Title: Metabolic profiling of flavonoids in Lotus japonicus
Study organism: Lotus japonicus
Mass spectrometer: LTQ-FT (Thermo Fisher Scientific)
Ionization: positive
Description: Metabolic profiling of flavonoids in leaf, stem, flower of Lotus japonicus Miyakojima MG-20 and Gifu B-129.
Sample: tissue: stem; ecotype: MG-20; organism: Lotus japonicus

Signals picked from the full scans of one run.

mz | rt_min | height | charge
376.0113 | 39.41 | 9.2e3 | -
435.0921 | 39.42 | 3.2e4 | 1
965.1947 | 39.42 | 2.4e4 | 1
626.3744 | 39.42 | 8.3e3 | -
1077.1806 | 39.44 | 1.1e4 | 1
308.0005 | 39.46 | 2.2e4 | -
249.2059 | 39.46 | 1.7e4 | -
935.1845 | 39.46 | 1.1e4 | 1
813.0953 | 39.47 | 2.2e4 | 1
797.1232 | 39.47 | 2.0e4 | 1
821.0897 | 39.49 | 2.4e4 | 1
1275.2330 | 39.49 | 2.1e4 | 1
479.1291 | 39.49 | 1.1e4 | 1
1011.1478 | 39.51 | 3.4e4 | 1
1019.1418 | 39.51 | 2.6e4 | 1
489.2669 | 39.51 | 1.1e4 | 3
498.0918 | 39.52 | 2.2e4 | 2
489.6062 | 39.52 | 2.1e4 | 2
501.0915 | 39.52 | 2.0e4 | 1
1087.3902 | 39.52 | 1.4e4 | 1
976.2018 | 39.52 | 1.4e4 | 2
317.0615 | 39.52 | 1.1e4 | -
467.2850 | 39.52 | 1.0e4 | -
517.0741 | 39.52 | 9.1e3 | -
737.1472 | 39.54 | 2.1e4 | 2
509.1287 | 39.54 | 1.8e4 | 1
250.5503 | 39.54 | 1.1e4 | 2
877.3908 | 39.54 | 8.9e3 | 1
240.0593 | 39.54 | 8.3e3 | -
894.4170 | 39.56 | 8.4e3 | -
224.5543 | 39.59 | 1.8e4 | -
722.1415 | 39.59 | 9.6e3 | -
981.1372 | 39.60 | 1.8e4 | 1
483.0864 | 39.60 | 1.4e4 | -
989.1312 | 39.60 | 1.4e4 | -
767.2268 | 39.60 | 9.3e3 | -
471.0815 | 39.62 | 1.7e4 | -
729.2808 | 39.62 | 1.5e4 | 1
746.3431 | 39.62 | 1.4e4 | 1
707.1365 | 39.62 | 1.3e4 | 2
450.1038 | 39.64 | 3.6e4 | -
487.0635 | 39.64 | 1.4e4 | -
729.3172 | 39.64 | 9.7e3 | -
667.2971 | 39.65 | 1.5e4 | 1
931.1861 | 39.65 | 1.2e4 | 2
1076.4575 | 39.65 | 9.9e3 | 1
815.9908 | 39.67 | 1.1e4 | -
287.0525 | 39.67 | 1.0e4 | -
235.5450 | 39.67 | 9.4e3 | -
963.1165 | 39.68 | 2.2e4 | 1
459.5898 | 39.68 | 1.5e4 | 2
817.9878 | 39.68 | 1.1e4 | -
914.2339 | 39.70 | 3.7e4 | 1
468.0811 | 39.70 | 3.7e4 | 2
818.9814 | 39.70 | 2.0e4 | -
225.0555 | 39.70 | 1.6e4 | -
674.1300 | 39.70 | 1.4e4 | 1
225.0537 | 39.70 | 1.1e4 | -
950.1172 | 39.70 | 8.4e3 | -
459.5956 | 39.72 | 3.7e4 | 2
1057.3798 | 39.72 | 2.4e4 | 1
311.9946 | 39.72 | 9.3e3 | -
235.5460 | 39.72 | 9.0e3 | 2
309.9975 | 39.73 | 2.2e4 | -
449.1180 | 39.73 | 1.6e4 | -
476.0674 | 39.73 | 1.5e4 | -
672.1326 | 39.73 | 1.0e4 | 1
1140.7319 | 39.73 | 8.9e3 | -
271.1878 | 39.76 | 3.0e4 | 1
935.1526 | 39.76 | 9.2e3 | 1
521.2354 | 39.81 | 1.2e4 | -
249.2059 | 39.83 | 1.6e4 | 1
559.1808 | 39.86 | 1.3e4 | 1
271.1877 | 39.88 | 2.7e4 | -
309.9976 | 39.88 | 2.5e4 | -
308.0005 | 39.88 | 1.9e4 | -
1094.3692 | 39.89 | 1.2e4 | 1
719.2893 | 39.89 | 9.6e3 | 1
697.3075 | 39.91 | 1.9e4 | 1
1123.6322 | 39.91 | 1.8e4 | 1
897.2800 | 39.91 | 1.7e4 | 1
540.6120 | 39.91 | 1.1e4 | -
665.2812 | 39.93 | 1.4e4 | 1
531.1108 | 39.95 | 1.1e4 | 1
1019.2924 | 39.95 | 1.0e4 | 1
304.6410 | 39.95 | 9.7e3 | -
562.3411 | 39.95 | 9.2e3 | 2
235.1803 | 39.96 | 2.5e4 | -
249.2059 | 39.96 | 1.9e4 | -
405.2079 | 39.96 | 8.5e3 | 2
271.1878 | 39.98 | 2.8e4 | -
965.1943 | 39.99 | 9.5e3 | -
454.0655 | 39.99 | 9.4e3 | -
322.1564 | 40.01 | 9.8e3 | -
827.1995 | 40.01 | 9.5e3 | -
627.2856 | 40.03 | 3.2e4 | 1
665.2328 | 40.03 | 2.2e4 | 1
689.1989 | 40.03 | 1.6e4 | -
1043.3638 | 40.03 | 1.5e4 | 1
441.2457 | 40.03 | 1.3e4 | -
388.1547 | 40.03 | 1.1e4 | -
324.6342 | 40.03 | 9.7e3 | 2
465.2330 | 40.03 | 8.9e3 | -
1061.3696 | 40.04 | 2.9e4 | 1
609.2720 | 40.04 | 2.7e4 | -
393.1155 | 40.04 | 2.7e4 | 1
1115.2883 | 40.04 | 1.1e4 | 1
817.9880 | 40.04 | 1.1e4 | -
691.1956 | 40.04 | 1.0e4 | -
535.2511 | 40.04 | 9.8e3 | -
447.2223 | 40.06 | 1.6e4 | -
235.1803 | 40.07 | 2.6e4 | 1
435.1021 | 40.07 | 1.6e4 | 1
681.2047 | 40.07 | 1.6e4 | -
218.0460 | 40.07 | 1.4e4 | 2
894.1670 | 40.07 | 1.3e4 | -
457.0666 | 40.07 | 1.2e4 | -
435.1078 | 40.07 | 9.3e3 | -
1357.1794 | 40.09 | 1.8e4 | 1
446.0811 | 40.09 | 1.1e4 | -
436.0840 | 40.09 | 1.0e4 | -
1105.1919 | 40.09 | 9.3e3 | 2
567.1342 | 40.11 | 3.7e4 | 1
303.0459 | 40.11 | 2.3e4 | -
671.6094 | 40.11 | 1.8e4 | 2
888.1499 | 40.12 | 3.5e4 | 2
445.5799 | 40.16 | 2.9e4 | 1
249.2058 | 40.16 | 1.7e4 | -
935.0853 | 40.16 | 1.5e4 | -
697.3076 | 40.16 | 1.5e4 | -
445.5746 | 40.16 | 1.2e4 | 1
907.1321 | 40.16 | 8.7e3 | -
671.1077 | 40.17 | 2.7e4 | -
457.0669 | 40.17 | 1.6e4 | -
665.2810 | 40.17 | 1.2e4 | 1
756.2705 | 40.17 | 1.1e4 | -
869.1760 | 40.18 | 1.5e4 | -
1173.3282 | 40.18 | 1.1e4 | -
886.2031 | 40.18 | 9.4e3 | -
999.3176 | 40.18 | 8.6e3 | -
1217.1908 | 40.20 | 2.2e4 | 1
703.2780 | 40.20 | 1.8e4 | 1
479.1093 | 40.20 | 1.5e4 | 1
767.1425 | 40.20 | 1.3e4 | -
473.0480 | 40.20 | 1.2e4 | -
446.0826 | 40.20 | 1.0e4 | 2
761.2262 | 40.20 | 1.0e4 | -
799.0798 | 40.22 | 1.4e4 | 1
699.3259 | 40.22 | 1.2e4 | -
1093.1747 | 40.22 | 1.0e4 | 1
239.5583 | 40.22 | 8.6e3 | -
333.0603 | 40.25 | 2.1e4 | -
239.5594 | 40.25 | 1.0e4 | 2
975.1159 | 40.25 | 9.1e3 | -
935.1844 | 40.26 | 2.8e4 | 1
698.3222 | 40.26 | 2.5e4 | -
479.1103 | 40.26 | 2.5e4 | 1
563.1756 | 40.26 | 2.0e4 | -
850.4269 | 40.26 | 1.8e4 | 1
833.4006 | 40.26 | 1.5e4 | -
807.0740 | 40.28 | 1.1e4 | -
659.0916 | 40.30 | 9.7e3 | -
783.1073 | 40.30 | 8.3e3 | 1
756.3643 | 40.31 | 1.4e4 | 1
807.2700 | 40.31 | 1.2e4 | 1
304.6405 | 40.33 | 9.9e3 | 2
271.1877 | 40.34 | 2.7e4 | 1
587.3034 | 40.34 | 2.2e4 | 1
249.2058 | 40.34 | 1.7e4 | -
547.3112 | 40.34 | 1.4e4 | 1
1117.3609 | 40.34 | 1.0e4 | 1
582.3479 | 40.36 | 9.3e3 | -
550.1683 | 40.38 | 1.6e4 | 2
697.1648 | 40.38 | 9.5e3 | -
721.1313 | 40.38 | 8.6e3 | -
905.1739 | 40.39 | 2.5e4 | 1
308.0005 | 40.39 | 2.3e4 | -
501.1002 | 40.39 | 2.2e4 | 1
287.0544 | 40.43 | 3.6e4 | -
949.1998 | 40.43 | 2.7e4 | 1
271.1878 | 40.46 | 2.5e4 | -
851.1682 | 40.46 | 1.7e4 | -
981.1374 | 40.46 | 8.8e3 | -
819.2312 | 40.47 | 2.4e4 | 1
835.1959 | 40.47 | 1.9e4 | 1
859.1625 | 40.47 | 1.7e4 | -
812.9901 | 40.47 | 1.7e4 | 1
1283.2954 | 40.47 | 1.6e4 | 1
642.1518 | 40.47 | 9.6e3 | -
459.5957 | 40.49 | 2.4e4 | 2
663.2854 | 40.49 | 1.4e4 | -
487.0634 | 40.49 | 1.2e4 | -
225.0539 | 40.49 | 1.1e4 | -
235.5459 | 40.49 | 9.4e3 | 2
235.5439 | 40.49 | 9.0e3 | 2
692.1313 | 40.51 | 3.5e4 | 2
471.0819 | 40.51 | 2.5e4 | 1
703.2780 | 40.51 | 2.4e4 | 1
963.1168 | 40.51 | 1.8e4 | 1
459.5993 | 40.51 | 1.6e4 | 2
